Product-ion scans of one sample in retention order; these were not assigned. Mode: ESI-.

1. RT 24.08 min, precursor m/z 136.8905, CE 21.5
- 64.0193	2
- 70.0266	7
- 70.0310	10
- 86.0101	2
- 88.9506	2
- 93.0331	18
- 136.8905	100

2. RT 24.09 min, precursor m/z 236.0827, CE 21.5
- 87.9236	10
- 91.9298	32
- 103.9188	28
- 107.9246	11
- 135.9928	10
- 145.9296	12
- 146.9374	13
- 174.0083	32
- 176.0244	85
- 178.0399	100
- 190.9276	9
- 203.9408	15
- 204.9392	16
- 236.0828	32

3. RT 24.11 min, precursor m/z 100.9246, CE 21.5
- 99.9244	33
- 100.8984	1
- 100.9246	33
- 100.9322	100

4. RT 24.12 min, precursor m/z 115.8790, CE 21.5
- 70.2456	16
- 99.9244	100
- 115.8803	5

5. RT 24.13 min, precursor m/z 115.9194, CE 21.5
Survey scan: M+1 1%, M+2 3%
- 99.9243	12
- 115.9194	100

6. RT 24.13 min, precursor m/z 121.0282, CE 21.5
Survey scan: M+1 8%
- 94.0283	4
- 106.0761	2
- 121.0282	100

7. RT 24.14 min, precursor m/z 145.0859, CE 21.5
- 99.9242	5
- 100.9322	58
- 101.9325	6
- 115.9194	100
- 116.9194	11
- 116.9272	4

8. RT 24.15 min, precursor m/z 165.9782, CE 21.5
- 115.9196	2
- 165.9781	100

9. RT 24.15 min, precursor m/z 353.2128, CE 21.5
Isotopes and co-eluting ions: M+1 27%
- 55.9507	2
- 70.8915	7
- 70.8957	5
- 353.2122	100

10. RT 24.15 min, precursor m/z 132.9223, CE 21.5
- 100.9322	8
- 115.9194	100
- 116.9195	4
- 132.9222	18

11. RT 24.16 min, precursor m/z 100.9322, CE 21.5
- 99.9244	27
- 100.8973	1
- 100.9246	31
- 100.9322	100
- 100.9644	1

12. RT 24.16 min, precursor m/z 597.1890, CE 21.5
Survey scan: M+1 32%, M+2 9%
- 100.9320	16
- 112.9846	15
- 115.9193	45
- 158.9745	100
- 528.3370	3

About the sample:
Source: Solanum lycopersicum
Mass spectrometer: Thermo Q Exactive Plus Orbitrap
Treatment: control (no waterlogging)
Method: C30 reversed phase, negative mode
Strain: Moneymaker
Material: roots
Extract: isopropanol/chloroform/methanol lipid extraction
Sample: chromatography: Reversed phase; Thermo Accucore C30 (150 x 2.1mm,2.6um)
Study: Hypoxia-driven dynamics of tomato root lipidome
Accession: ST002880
